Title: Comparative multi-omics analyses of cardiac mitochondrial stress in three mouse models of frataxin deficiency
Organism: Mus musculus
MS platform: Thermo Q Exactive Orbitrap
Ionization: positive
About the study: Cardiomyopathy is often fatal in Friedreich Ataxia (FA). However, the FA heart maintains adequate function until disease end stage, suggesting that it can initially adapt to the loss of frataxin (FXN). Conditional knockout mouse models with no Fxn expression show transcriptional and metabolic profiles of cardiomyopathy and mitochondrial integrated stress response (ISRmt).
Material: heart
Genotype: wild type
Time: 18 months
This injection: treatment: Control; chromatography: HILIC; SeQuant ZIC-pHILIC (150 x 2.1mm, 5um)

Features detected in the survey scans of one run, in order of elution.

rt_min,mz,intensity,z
7.31,108.081,3.1e4,-
7.31,262.164,2.9e4,-
7.31,351.077,2.9e4,-
7.31,199.039,2.2e4,-
7.31,186.034,2.2e4,-
7.31,153.077,2.2e4,-
7.33,327.141,3.8e5,1
7.33,264.081,1.7e5,-
7.33,311.126,8.8e4,-
7.33,510.183,7.1e4,-
7.33,227.139,6.2e4,-
7.33,137.050,5.5e4,-
7.33,314.055,5.1e4,-
7.33,181.064,5.0e4,-
7.33,288.228,4.4e4,-
7.33,333.109,4.0e4,-
7.33,400.182,3.9e4,-
7.33,200.997,3.8e4,-
7.33,174.149,2.9e4,-
7.33,510.166,2.9e4,-
7.33,127.050,2.8e4,-
7.33,405.199,2.3e4,-
7.33,259.190,2.2e4,-
7.35,155.054,1.1e5,-
7.35,173.128,9.3e4,-
7.35,199.001,8.5e4,-
7.35,248.169,7.8e4,-
7.35,504.154,4.7e4,-
7.35,239.102,4.6e4,-
7.35,395.163,3.5e4,-
7.35,373.182,2.9e4,-
7.35,158.081,2.4e4,-
7.37,85.028,1.0e5,-
7.37,186.149,5.8e4,-
7.37,333.167,4.4e4,-
7.37,189.075,3.8e4,-
7.37,195.031,2.2e4,-
7.39,136.062,4.0e5,-
7.39,74.096,2.1e5,-
7.39,249.147,1.7e5,-
